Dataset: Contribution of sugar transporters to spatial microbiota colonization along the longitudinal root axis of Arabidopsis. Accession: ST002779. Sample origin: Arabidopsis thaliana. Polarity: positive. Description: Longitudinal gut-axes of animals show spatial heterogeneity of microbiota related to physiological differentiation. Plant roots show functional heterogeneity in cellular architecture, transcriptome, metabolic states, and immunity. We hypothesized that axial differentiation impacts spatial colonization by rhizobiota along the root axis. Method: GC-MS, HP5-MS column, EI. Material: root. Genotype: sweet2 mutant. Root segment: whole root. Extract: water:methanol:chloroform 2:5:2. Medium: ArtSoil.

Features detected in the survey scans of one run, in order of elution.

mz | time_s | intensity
96.0 | 370 | 3.1e3
175.0 | 370 | 3.1e3
174.1 | 371 | 9.1e3
110.0 | 372 | 1.9e4
103.9 | 372 | 2.2e3
187.0 | 372 | 3.2e3
100.0 | 374 | 6.8e3
61.0 | 374 | 3.2e3
219.1 | 374 | 2.1e4
133.0 | 374 | 1.8e4
88.1 | 374 | 1.3e4
102.0 | 374 | 4.8e3
115.0 | 374 | 3.9e3
87.0 | 374 | 3.4e3
66.9 | 374 | 3.0e3
203.0 | 374 | 2.7e3
175.0 | 374 | 2.5e3
101.0 | 374 | 5.4e3
129.0 | 374 | 4.8e3
285.0 | 377 | 2.8e3
174.1 | 377 | 7.6e3
221.0 | 378 | 4.5e3
146.1 | 378 | 2.3e3
251.0 | 379 | 2.9e3
197.0 | 379 | 2.5e3
132.0 | 379 | 5.0e3
129.0 | 379 | 3.3e3
117.0 | 380 | 1.1e4
145.0 | 380 | 2.7e3
104.0 | 381 | 2.5e3
105.0 | 382 | 3.1e3
81.0 | 383 | 3.3e3
177.0 | 383 | 1.9e4
205.0 | 383 | 1.6e4
149.0 | 383 | 1.4e4
66.0 | 383 | 1.3e4
133.0 | 383 | 1.1e4
161.1 | 383 | 8.5e3
178.0 | 383 | 4.9e3
207.0 | 383 | 1.4e4
193.0 | 383 | 4.2e3
281.1 | 384 | 5.6e3
237.0 | 384 | 3.5e3
191.0 | 384 | 2.4e3
208.0 | 386 | 2.5e3
258.0 | 386 | 2.4e3
173.1 | 387 | 4.3e3
129.0 | 387 | 3.1e3
117.0 | 388 | 5.6e3
201.1 | 388 | 1.1e4
160.0 | 388 | 5.8e3
145.0 | 388 | 5.1e3
98.1 | 388 | 3.9e3
83.1 | 388 | 3.4e3
144.0 | 388 | 3.2e3
143.0 | 388 | 3.1e3
146.1 | 391 | 5.1e3
156.0 | 391 | 4.2e3
154.0 | 391 | 7.3e3
174.0 | 391 | 3.4e3
170.0 | 392 | 4.9e3
217.0 | 392 | 9.3e3
102.0 | 393 | 4.1e3
117.0 | 395 | 5.8e3
173.1 | 395 | 4.9e3
311.1 | 395 | 2.6e3
154.0 | 395 | 1.7e4
83.1 | 398 | 1.7e4
117.0 | 398 | 1.1e4
159.1 | 398 | 9.9e3
129.0 | 398 | 7.5e3
160.1 | 398 | 4.6e3
70.0 | 398 | 4.5e3
109.0 | 398 | 4.1e3
71.0 | 398 | 3.5e3
173.0 | 398 | 3.4e3
67.0 | 398 | 2.5e3
145.0 | 398 | 1.0e4
113.1 | 398 | 8.2e3
115.1 | 398 | 6.8e3
143.0 | 398 | 5.7e3
111.0 | 398 | 4.3e3
146.1 | 398 | 3.2e3
105.0 | 400 | 1.7e4
136.0 | 400 | 8.6e3
187.1 | 401 | 1.5e4
151.0 | 401 | 1.1e4
152.0 | 401 | 4.5e3
244.0 | 401 | 2.2e4
103.0 | 401 | 1.2e4
274.0 | 401 | 3.7e3
89.0 | 401 | 2.3e3
133.0 | 402 | 4.7e3
190.1 | 402 | 1.2e4
94.0 | 402 | 3.3e3
101.3 | 402 | 2.5e3
101.8 | 402 | 2.2e3
100.0 | 402 | 6.6e3
218.1 | 402 | 5.9e3
191.0 | 402 | 3.1e3
